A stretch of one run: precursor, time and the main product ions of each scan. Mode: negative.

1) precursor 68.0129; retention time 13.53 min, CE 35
50.0024[42]
65.9973[3]
68.0129[100]

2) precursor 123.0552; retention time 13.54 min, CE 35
58.0285[22]
60.9918[12]
69.9956[10]
73.0477[9]
73.0941[8]
81.0446[100]
82.0285[26]
96.0442[9]
123.0552[82]

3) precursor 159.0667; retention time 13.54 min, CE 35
65.0133[36]
74.9926[94]
76.9901[27]
78.9176[100]
90.9701[10]
93.0527[12]
106.0399[64]
115.0754[13]
118.0398[26]
119.0477[16]
132.0556[45]
132.9832[20]
135.9816[22]
159.0666[66]

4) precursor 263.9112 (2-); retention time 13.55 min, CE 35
215.9371[51]
216.4378[21]
219.0458[24]
224.9423[100]
225.4434[34]
237.9206[21]
237.9322[72]
238.4322[24]
250.9095[39]
250.9227[75]
251.4227[21]
259.4285[21]
259.9272[29]
263.9110[30]

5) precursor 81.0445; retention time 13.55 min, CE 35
62.0218[1]
64.0181[6]
64.0674[1]
65.0133[18]
78.9579[4]
81.0446[100]

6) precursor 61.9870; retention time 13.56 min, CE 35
61.9871[100]
61.9952[26]

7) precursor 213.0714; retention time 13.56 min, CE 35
63.9612[49]
64.9690[100]
65.9684[7]
92.0493[14]
93.0527[16]
136.0427[14]
137.0464[8]
141.0005[17]
142.0041[22]
147.0998[36]
148.1123[6]
149.1155[56]
156.0114[8]
157.0151[10]

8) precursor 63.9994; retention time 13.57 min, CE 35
63.8926[1]
63.9612[4]
63.9914[100]
63.9994[28]

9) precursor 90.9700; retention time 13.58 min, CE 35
50.0024[3]
59.9660[1]
74.9895[11]
90.9701[100]

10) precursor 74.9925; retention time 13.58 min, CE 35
74.9925[100]

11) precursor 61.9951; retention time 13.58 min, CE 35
61.9871[100]
61.9952[26]

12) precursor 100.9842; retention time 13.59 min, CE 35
56.9946[28]
58.0286[26]
60.9919[11]
74.9925[100]
88.9066[7]

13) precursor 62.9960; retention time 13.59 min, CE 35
60.9919[1]
62.9961[100]

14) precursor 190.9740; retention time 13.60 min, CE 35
74.9926[1]
90.9700[2]
132.9832[2]
134.9807[1]
150.9583[1]
164.9385[6]
190.9741[100]

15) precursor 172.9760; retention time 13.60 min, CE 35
74.9925[50]
90.9701[13]
132.0557[7]
132.9832[100]
154.9466[12]
172.9760[94]

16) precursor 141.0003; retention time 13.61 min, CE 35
63.9612[4]
74.9926[100]
141.0004[4]

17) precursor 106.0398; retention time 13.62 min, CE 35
59.9953[1]
64.0180[10]
65.0133[14]
106.0399[100]

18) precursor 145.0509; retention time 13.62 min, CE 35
65.0506[11]
75.9532[12]
77.0132[10]
101.0596[16]
118.0398[100]
145.0508[59]

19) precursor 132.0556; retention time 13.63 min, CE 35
58.0286[5]
64.0180[6]
65.0133[10]
67.0289[64]
71.0126[60]
72.9919[14]
74.9926[34]
81.0446[15]
89.0231[6]
91.0289[100]
93.0002[9]
105.0446[30]
115.0025[100]
132.0556[79]

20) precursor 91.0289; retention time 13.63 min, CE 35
50.0024[19]
59.9660[8]
74.9895[67]
91.0289[100]

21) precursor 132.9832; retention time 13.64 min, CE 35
71.0126[18]
72.9919[3]
74.9926[9]
89.0232[2]
93.0001[3]
115.0025[29]
132.9833[100]

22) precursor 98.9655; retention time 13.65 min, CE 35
55.0649[69]
63.9037[74]
82.9526[100]
96.0839[74]

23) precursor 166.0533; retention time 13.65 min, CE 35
74.9925[3]
79.9561[45]
80.9639[2]
166.0535[100]

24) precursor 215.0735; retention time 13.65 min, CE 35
65.9570[13]
66.9649[22]
92.0494[3]
93.0526[4]
132.9833[3]
142.9965[4]
143.9996[5]
144.0083[4]
147.0999[9]
148.9609[20]
149.1155[14]
174.9403[5]
192.9510[4]
215.0736[100]

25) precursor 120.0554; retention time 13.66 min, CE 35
60.0841[2]
61.9872[6]
62.0895[2]
67.0508[2]
73.1045[2]
79.0289[5]
92.0053[2]
94.9918[2]
120.0555[100]

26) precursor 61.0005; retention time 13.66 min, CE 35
60.9918[100]

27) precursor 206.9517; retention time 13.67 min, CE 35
74.9925[1]
132.9832[7]
148.9608[1]
206.9518[100]

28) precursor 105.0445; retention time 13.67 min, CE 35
64.0180[32]
65.0133[8]
105.0446[100]

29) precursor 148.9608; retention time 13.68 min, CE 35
74.9926[60]
148.9609[100]

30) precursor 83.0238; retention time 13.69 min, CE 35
65.0133[1]
66.9579[1]
83.0238[100]

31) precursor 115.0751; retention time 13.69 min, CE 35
58.0287[5]
63.9587[5]
64.0003[4]
71.0126[30]
71.0489[11]
73.0394[16]
74.9925[41]
115.0752[100]

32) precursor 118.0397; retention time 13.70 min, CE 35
53.9236[12]
64.0180[40]
91.0288[47]
100.9245[26]
104.0503[10]
118.0399[100]

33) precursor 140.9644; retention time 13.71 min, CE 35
63.9612[5]
74.9926[100]

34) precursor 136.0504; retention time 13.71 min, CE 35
67.0289[37]
74.0230[16]
92.9471[16]
93.0338[16]
94.0400[19]
95.0238[29]
96.0317[35]
106.0402[21]
109.0395[33]
118.0402[22]
133.9842[25]
136.0504[100]

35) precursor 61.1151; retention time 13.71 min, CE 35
60.9919[100]

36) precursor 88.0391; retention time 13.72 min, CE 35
72.9256[11]
76.0788[11]
88.0391[100]

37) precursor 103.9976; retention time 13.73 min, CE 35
60.0079[100]
72.8885[25]
100.9979[27]

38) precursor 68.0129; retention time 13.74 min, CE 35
50.0024[36]
65.9973[3]
68.0129[100]

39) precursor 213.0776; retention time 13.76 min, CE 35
63.9612[10]
64.9690[21]
92.0493[3]
93.0527[4]
136.0428[3]
137.0463[2]
141.0006[4]
142.0041[5]
147.0999[8]
148.1123[2]
149.1155[12]
156.0116[2]
157.0152[2]
213.0781[100]

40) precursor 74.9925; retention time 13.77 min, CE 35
74.9926[100]

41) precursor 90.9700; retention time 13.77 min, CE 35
50.0024[3]
66.9531[1]
74.9896[9]
90.9701[100]

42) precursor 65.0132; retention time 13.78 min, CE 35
64.0055[2]
64.9690[1]
65.0133[100]

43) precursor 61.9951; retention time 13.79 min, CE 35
60.9919[1]
61.9871[100]
61.9951[26]

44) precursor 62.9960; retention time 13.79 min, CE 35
62.9961[100]

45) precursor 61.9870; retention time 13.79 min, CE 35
61.9871[100]
61.9951[26]

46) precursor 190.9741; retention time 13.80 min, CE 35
74.9926[1]
90.9702[2]
132.9833[2]
150.9585[2]
164.9386[6]
190.9742[100]

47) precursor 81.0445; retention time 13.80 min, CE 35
64.0181[4]
65.0133[19]
65.9056[1]
78.9577[3]
81.0446[100]

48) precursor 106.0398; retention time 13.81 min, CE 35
59.9953[1]
64.0181[12]
65.0133[15]
79.0289[1]
92.9298[1]
106.0399[100]

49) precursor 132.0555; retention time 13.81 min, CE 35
64.0181[8]
65.0133[13]
67.0289[55]
71.0126[11]
74.9925[40]
81.0446[18]
88.0392[7]
90.0338[4]
91.0289[100]
93.0001[7]
105.0446[29]
115.0025[16]
132.0556[81]

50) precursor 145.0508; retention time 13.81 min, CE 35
74.9925[8]
79.0583[11]
92.1227[10]
95.8732[10]
118.0398[100]
145.0507[38]

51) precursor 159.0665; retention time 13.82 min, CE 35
65.0133[39]
74.9926[93]
76.9902[25]
78.9176[100]
91.0289[10]
93.0527[19]
106.0399[70]
115.0753[10]
118.0399[20]
119.0479[15]
132.0557[49]
132.9831[21]
135.9817[18]
159.0668[64]

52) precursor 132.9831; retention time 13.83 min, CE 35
65.0132[1]
71.0126[2]
74.9925[8]
91.0289[1]
93.0001[3]
106.0397[1]
115.0025[3]
132.9832[100]

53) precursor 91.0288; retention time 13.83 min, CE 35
50.0024[23]
59.9661[10]
74.9895[100]
91.0289[95]

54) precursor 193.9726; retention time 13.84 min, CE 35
61.9870[7]
86.0958[2]
118.1600[2]
172.1844[2]
191.9754[2]
193.9724[100]

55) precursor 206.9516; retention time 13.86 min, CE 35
74.9926[1]
132.9833[6]
206.9518[100]

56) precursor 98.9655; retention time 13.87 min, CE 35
94.9355[100]

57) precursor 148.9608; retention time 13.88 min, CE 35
74.9926[59]
148.9609[100]

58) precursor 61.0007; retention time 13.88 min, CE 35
60.9919[100]

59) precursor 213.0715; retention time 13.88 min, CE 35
63.9612[47]
64.9691[100]
65.9684[6]
92.0494[14]
93.0527[18]
136.0429[14]
137.0463[7]
141.0007[17]
142.0042[22]
147.0999[34]
148.1123[7]
149.1156[58]
156.0117[7]
157.0153[11]

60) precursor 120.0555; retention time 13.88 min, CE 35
51.9861[2]
64.0779[2]
75.9130[2]
79.0289[5]
94.9920[3]
108.0126[2]
120.0556[100]

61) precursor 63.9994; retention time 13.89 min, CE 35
53.9725[3]
63.9994[100]

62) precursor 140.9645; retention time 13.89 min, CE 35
63.9612[5]
74.9926[100]

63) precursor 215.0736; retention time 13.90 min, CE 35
65.9570[11]
66.9648[22]
92.0493[3]
93.0527[4]
138.0384[3]
142.9963[5]
143.9997[5]
144.0081[5]
147.0999[8]
148.9609[19]
149.1155[11]
174.9404[4]
192.9510[4]
215.0736[100]

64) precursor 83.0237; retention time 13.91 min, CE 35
63.9445[1]
65.0134[1]
71.9951[1]
75.0516[1]
83.0239[100]

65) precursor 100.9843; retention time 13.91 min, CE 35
56.9946[36]
58.0286[26]
60.9920[11]
74.1069[8]
74.9926[100]

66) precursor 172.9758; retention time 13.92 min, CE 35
74.9926[48]
90.9701[15]
132.0556[5]
132.9833[100]
154.9464[12]
172.9760[84]

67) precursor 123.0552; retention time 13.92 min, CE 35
58.0286[24]
64.0180[11]
65.0133[11]
81.0445[96]
82.0285[35]
96.0442[8]
123.0552[100]

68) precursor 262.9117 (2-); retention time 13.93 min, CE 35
74.9925[32]
222.9146[18]
236.9209[39]
236.9328[21]
245.9387[21]
249.9112[100]
250.4119[18]
258.4290[53]
258.9279[76]
259.4285[19]
262.9126[57]
271.4186[15]
271.9187[27]
280.9198[32]

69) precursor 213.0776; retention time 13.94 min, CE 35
63.9612[10]
64.9690[22]
65.9684[2]
92.0493[3]
93.0527[3]
136.0428[3]
137.0462[2]
141.0005[4]
142.0041[5]
147.0998[8]
149.1155[13]
156.0116[2]
157.0153[2]
213.0779[100]

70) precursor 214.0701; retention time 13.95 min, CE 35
63.9612[1]
64.9690[3]
65.9570[10]
66.9648[22]
92.0493[7]
93.0334[1]
138.0386[5]
142.9964[8]
146.0966[8]
148.1122[13]
150.1188[2]
158.0074[4]
214.0702[100]

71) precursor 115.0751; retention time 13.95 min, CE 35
71.0127[9]
71.0490[15]
73.0395[16]
74.9926[43]
97.9301[5]
112.1363[5]
115.0753[100]

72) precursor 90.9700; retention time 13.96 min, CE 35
50.0024[3]
52.9706[1]
59.9662[1]
72.9764[1]
72.9786[1]
74.9896[12]
90.9701[100]

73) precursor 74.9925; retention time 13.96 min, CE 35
74.9926[100]

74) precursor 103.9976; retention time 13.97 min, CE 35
51.0575[21]
60.0079[100]
94.0666[22]

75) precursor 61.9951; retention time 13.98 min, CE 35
61.9872[100]
61.9952[29]

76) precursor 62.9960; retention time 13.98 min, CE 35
62.9961[100]

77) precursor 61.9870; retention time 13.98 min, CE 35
61.9872[100]
61.9952[28]

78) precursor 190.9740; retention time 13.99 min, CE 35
74.9925[1]
76.9901[1]
90.9701[2]
132.9833[2]
150.9586[2]
164.9386[5]
190.9742[100]

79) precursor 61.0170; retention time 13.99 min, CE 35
60.9919[100]

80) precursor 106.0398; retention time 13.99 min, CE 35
59.9953[1]
64.0180[10]
65.0133[14]
79.0288[1]
106.0398[100]

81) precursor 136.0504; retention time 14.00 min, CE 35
63.9612[39]
65.0134[32]
76.9902[29]
79.0815[26]
84.9516[30]
94.8622[26]
96.0317[45]
96.0352[28]
118.0398[62]
127.1053[26]
136.0507[100]

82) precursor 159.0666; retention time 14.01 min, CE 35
65.0133[32]
74.9926[75]
76.9901[27]
78.9176[100]
90.9700[11]
93.0526[13]
106.0399[48]
115.0753[10]
118.0399[15]
119.0476[15]
132.0557[34]
132.9833[19]
135.9817[14]
159.0667[46]

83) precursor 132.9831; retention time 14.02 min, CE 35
65.0132[1]
71.0126[1]
74.9925[9]
91.0289[1]
93.0001[3]
106.0399[1]
115.0025[1]
132.9833[100]

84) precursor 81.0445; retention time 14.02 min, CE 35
64.0180[3]
65.0133[14]
78.9578[3]
81.0446[100]

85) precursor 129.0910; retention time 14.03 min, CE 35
55.9701[22]
65.0133[36]
93.9466[22]
111.1036[22]
113.9421[24]
129.0910[100]

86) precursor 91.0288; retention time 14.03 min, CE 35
50.0024[29]
73.9156[6]
74.9896[100]
76.0563[6]
76.0734[6]
91.0289[95]

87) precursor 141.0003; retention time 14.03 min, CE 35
63.9612[5]
74.9925[100]
141.0006[5]

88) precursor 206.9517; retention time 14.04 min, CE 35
74.9927[1]
132.9834[7]
188.9413[1]
206.9520[100]

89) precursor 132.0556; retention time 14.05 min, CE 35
50.0024[8]
65.0133[12]
67.0289[69]
67.9181[5]
73.0444[5]
74.9925[45]
81.0446[20]
86.9499[6]
91.0289[100]
93.0001[8]
99.9664[6]
105.0446[38]
115.0027[7]
132.0556[87]

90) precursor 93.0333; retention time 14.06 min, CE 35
65.0132[7]
65.0384[2]
65.9973[4]
66.0335[1]
73.0102[6]
74.9895[3]
76.9863[1]
90.9700[4]
93.0333[100]

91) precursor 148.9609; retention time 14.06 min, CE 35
74.9926[61]
148.9609[100]

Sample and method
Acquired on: Q Exactive
Preparation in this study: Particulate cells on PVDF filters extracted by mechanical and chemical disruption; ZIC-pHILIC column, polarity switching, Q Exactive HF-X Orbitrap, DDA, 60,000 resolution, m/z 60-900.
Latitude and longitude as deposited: 48.15 N, 123.01 W
Dose: 90 nM
Time: 0 hours
Setting: Puget Sound seawater, 8 m depth, summer
Method: HILIC negative mode DDA
Material: marine particulate matter on filter
Treatment: 13C7,15N-labelled homarine
Title: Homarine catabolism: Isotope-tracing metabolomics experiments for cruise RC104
